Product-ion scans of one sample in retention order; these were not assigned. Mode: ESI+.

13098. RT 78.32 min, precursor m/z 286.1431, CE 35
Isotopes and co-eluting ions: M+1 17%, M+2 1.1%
mz;RA
200.9966;1000

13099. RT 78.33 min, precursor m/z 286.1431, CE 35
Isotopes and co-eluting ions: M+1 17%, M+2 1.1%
mz;RA
85.9850;231
111.9868;74
134.9656;1000
160.9969;334
175.0134;73
201.0078;379
202.0475;833
203.0410;495
270.0113;43

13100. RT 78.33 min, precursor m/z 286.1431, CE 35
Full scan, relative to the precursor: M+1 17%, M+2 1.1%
mz;RA
134.9740;48
201.0320;946
202.0830;1000

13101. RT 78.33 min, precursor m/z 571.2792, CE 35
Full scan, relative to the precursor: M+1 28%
mz;RA
201.0728;76
286.2424;1000
552.6331;57
553.5674;47

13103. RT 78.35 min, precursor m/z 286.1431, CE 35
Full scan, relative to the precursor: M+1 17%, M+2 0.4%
mz;RA
86.0564;174
111.9974;60
134.9473;662
161.0358;232
175.1362;86
201.0072;415
202.0640;1000
203.0274;583

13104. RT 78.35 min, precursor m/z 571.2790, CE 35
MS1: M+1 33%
mz;RA
201.0550;75
286.1525;1000

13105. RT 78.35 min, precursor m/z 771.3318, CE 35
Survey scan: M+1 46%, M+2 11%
mz;RA
397.2230;1000
595.3160;143
639.3796;54

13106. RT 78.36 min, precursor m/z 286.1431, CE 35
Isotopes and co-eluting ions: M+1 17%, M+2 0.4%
mz;RA
201.0460;1000
202.0498;467

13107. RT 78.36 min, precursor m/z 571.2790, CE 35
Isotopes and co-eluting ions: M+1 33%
mz;RA
200.9688;77
286.2234;1000
287.1578;467
553.5605;60
554.3773;66

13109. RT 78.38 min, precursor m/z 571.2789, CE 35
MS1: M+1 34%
mz;RA
201.0976;69
286.1440;1000

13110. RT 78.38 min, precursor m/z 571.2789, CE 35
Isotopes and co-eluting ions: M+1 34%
mz;RA
201.1152;45
286.1972;1000
287.1973;151

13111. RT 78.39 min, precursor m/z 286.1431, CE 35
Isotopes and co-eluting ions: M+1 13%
mz;RA
201.0134;1000
202.0234;506

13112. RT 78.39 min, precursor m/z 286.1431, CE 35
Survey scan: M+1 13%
mz;RA
134.9749;161
161.0608;50
201.0890;421
202.0577;1000
203.1090;301

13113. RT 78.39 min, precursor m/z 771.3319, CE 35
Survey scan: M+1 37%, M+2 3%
mz;RA
397.2181;1000
499.3986;51
568.4598;46
595.2917;476
598.1018;65
621.4951;47
666.8200;69
710.7232;45
735.3524;57
738.8425;44
753.6763;77

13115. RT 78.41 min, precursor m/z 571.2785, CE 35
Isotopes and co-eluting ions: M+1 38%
mz;RA
201.0241;53
286.1931;1000
287.2654;325

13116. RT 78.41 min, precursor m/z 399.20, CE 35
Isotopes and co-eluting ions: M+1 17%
mz;RA
286.2756;1000
381.3407;86

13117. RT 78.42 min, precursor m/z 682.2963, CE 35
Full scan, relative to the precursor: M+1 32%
mz;RA
397.2865;1000

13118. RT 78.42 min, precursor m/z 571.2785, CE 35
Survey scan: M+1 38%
mz;RA
201.0190;137
202.0271;43
243.0657;64
286.1590;1000
287.2161;500
288.2672;230
446.3017;41
488.3267;114
555.3593;106
559.3622;75

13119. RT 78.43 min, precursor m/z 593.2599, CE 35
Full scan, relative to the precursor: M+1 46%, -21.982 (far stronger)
mz;RA
308.2468;1000
418.1804;68

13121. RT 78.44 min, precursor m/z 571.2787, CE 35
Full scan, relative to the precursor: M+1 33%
mz;RA
202.0901;44
286.1758;1000
287.2045;657
288.2308;341
554.6868;58

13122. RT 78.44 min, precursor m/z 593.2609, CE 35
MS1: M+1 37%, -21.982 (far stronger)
mz;RA
308.1512;1000
418.2977;46

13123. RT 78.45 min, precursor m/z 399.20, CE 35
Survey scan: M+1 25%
mz;RA
286.2047;1000
381.3144;101

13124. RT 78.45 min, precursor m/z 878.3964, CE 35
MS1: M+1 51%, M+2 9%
mz;RA
412.2648;67
462.7514;599
518.2561;99
587.6434;184
590.6663;105
592.3715;57
657.6160;69
662.6862;131
669.3694;126
679.1027;52
780.3227;399
793.5285;67
798.9732;53
817.6833;185
830.2603;235
832.5363;122
841.8216;107
849.4432;150
860.1624;1000
860.8411;133

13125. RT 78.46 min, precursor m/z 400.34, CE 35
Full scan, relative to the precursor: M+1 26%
mz;RA
239.1457;278
286.2399;78
287.2403;257
341.2032;1000

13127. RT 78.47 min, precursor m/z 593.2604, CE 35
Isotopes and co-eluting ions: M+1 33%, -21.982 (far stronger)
mz;RA
308.1391;1000

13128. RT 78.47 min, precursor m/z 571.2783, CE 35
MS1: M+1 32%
mz;RA
239.0350;42
286.1773;842
287.3123;1000
288.2435;560
418.8869;89
421.4556;72
446.3796;43
487.3571;89
488.2458;242
500.3831;45
530.6392;94
546.5724;45
555.2948;44

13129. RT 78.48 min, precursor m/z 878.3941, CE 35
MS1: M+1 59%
mz;RA
297.9217;68
350.3383;45
370.4412;261
426.1169;104
526.4758;185
593.4924;1000
658.6425;439
695.1138;321
737.5018;119
738.3544;229
780.7064;362
797.4349;135
802.5515;68
819.8259;292
829.6035;144
859.5543;459
860.3710;243
860.9789;212

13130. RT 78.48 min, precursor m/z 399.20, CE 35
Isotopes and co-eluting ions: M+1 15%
mz;RA
115.0162;97
193.2345;69
282.9216;46
286.1167;1000
286.9146;143
363.3220;43
367.1327;145
369.0980;59
380.3510;300
384.1467;408

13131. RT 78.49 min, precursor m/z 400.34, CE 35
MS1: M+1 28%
mz;RA
239.0136;326
286.0776;68
287.2945;358
341.3055;1000

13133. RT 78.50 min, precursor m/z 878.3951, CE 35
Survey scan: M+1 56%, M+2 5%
mz;RA
311.2240;87
325.8121;315
473.7261;44
511.8666;492
515.6280;166
520.1404;151
592.4374;1000
593.1637;489
625.3281;254
646.6800;54
679.5931;135
720.2707;337
726.3837;480
732.1655;161
736.2595;378
773.4787;138
780.6086;659
785.6993;367
796.1199;398
797.7012;683
807.2783;87
818.1964;284
828.6364;442
842.1375;435
846.6868;308
859.3841;750
876.4005;154

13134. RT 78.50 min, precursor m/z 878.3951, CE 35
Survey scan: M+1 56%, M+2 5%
mz;RA
576.4025;119
594.4268;1000
603.3000;222
651.5275;81
718.4588;927
748.5735;52
779.4949;421
780.3652;46
781.8428;120
860.4874;422
861.8633;70

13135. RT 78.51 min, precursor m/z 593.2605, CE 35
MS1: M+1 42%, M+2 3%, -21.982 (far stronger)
mz;RA
308.1428;1000
309.1622;180

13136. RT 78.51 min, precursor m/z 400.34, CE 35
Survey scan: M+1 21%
mz;RA
239.0890;262
286.1918;49
287.1871;159
341.2519;1000

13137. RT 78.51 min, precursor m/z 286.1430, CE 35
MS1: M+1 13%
mz;RA
134.9293;53
201.0286;401
201.9949;1000
203.0198;514

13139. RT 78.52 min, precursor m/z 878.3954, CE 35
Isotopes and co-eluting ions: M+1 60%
mz;RA
339.3836;193
351.1020;117
472.3389;162
489.6638;83
594.3308;1000
595.5983;105
731.2059;217
750.4302;450
758.4077;128
781.2841;43
787.6404;148
794.5435;185
835.5078;84
837.2354;245
847.4788;503
862.1062;429

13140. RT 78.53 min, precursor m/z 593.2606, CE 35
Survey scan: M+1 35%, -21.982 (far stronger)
mz;RA
308.1364;1000
309.1404;111

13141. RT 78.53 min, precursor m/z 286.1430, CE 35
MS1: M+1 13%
mz;RA
135.0387;55
200.9955;348
202.0469;1000
203.0328;660

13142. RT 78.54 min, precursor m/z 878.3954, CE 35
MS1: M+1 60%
mz;RA
331.3113;55
428.2352;303
432.2889;118
513.6748;149
534.2704;97
593.4612;521
594.4920;1000
595.4144;820
599.4021;288
702.6176;204
727.8077;230
731.2158;258
781.7337;70
782.4028;113
783.0508;118
798.5022;330
800.5524;181
820.7807;211
833.7682;311
835.3211;139
846.6176;449
848.7567;150
861.6321;111
863.0687;195

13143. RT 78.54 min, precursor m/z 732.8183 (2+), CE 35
mz;RA
590.4205;1000

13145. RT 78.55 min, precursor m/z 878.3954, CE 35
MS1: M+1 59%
mz;RA
337.1879;287
424.9616;127
545.4933;100
576.0900;281
585.9615;359
592.2206;543
594.3915;1000
601.3612;60
637.5421;258
706.8162;175
721.0278;127
780.5491;874
798.6573;319
832.3491;626
833.0231;518
843.3593;494
851.2249;209
860.9900;895
862.1271;427

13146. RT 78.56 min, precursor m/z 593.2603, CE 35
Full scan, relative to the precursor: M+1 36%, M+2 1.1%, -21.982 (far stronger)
mz;RA
308.1453;1000
309.2200;97

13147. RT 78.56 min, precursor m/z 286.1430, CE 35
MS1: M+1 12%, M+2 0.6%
mz;RA
201.0170;315
202.0596;1000
203.0258;783

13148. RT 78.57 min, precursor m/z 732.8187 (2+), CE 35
mz;RA
590.2806;1000

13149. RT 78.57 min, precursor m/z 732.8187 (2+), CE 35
mz;RA
590.3598;1000

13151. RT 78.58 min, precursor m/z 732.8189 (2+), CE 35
mz;RA
590.3574;1000

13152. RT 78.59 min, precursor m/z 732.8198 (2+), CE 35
mz;RA
590.2617;1000

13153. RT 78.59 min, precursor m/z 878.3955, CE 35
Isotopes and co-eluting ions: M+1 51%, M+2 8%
mz;RA
459.9633;143
481.3333;77
534.5511;197
590.1622;300
595.2496;1000
673.6010;481
781.5905;283
782.6145;427
798.5739;116
800.7258;511
807.5209;162
836.6214;247
848.6800;152
861.3419;234
862.9937;203

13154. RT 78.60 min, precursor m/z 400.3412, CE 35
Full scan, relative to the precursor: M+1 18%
mz;RA
239.0478;378
240.1709;223
341.2313;1000
342.3480;845

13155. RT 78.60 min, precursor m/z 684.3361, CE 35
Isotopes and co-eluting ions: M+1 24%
mz;RA
238.7885;75
286.2687;95
345.2761;82
351.1545;78
397.3021;279
398.0865;228
399.3059;53
402.9763;141
434.0212;44
510.3809;164
533.0272;76
533.6473;153
543.5516;98
568.4576;62
590.5565;296
617.4225;106
637.3904;88
638.3698;170
648.4604;141
666.2190;1000
667.5051;177
668.5448;142

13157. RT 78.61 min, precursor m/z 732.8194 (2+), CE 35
mz;RA
590.2243;1000

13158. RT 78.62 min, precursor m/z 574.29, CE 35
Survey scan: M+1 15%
mz;RA
202.0796;67
203.1655;474
277.1075;124
287.3601;1000
288.2598;803
289.3495;740
311.3785;164
365.1973;99
370.8298;54
416.2344;256
422.4280;298
426.3872;109
446.4010;490
447.1406;632
488.3253;54
489.1919;142
515.7865;283
525.1174;124
531.1914;301
556.6379;487
559.5060;164

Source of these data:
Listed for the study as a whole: food metagenome, blank sample
Instrument: LTQ-FT (Thermo Fisher Scientific)
This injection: organism: food metagenome; food: Pork sausage Vienna
Data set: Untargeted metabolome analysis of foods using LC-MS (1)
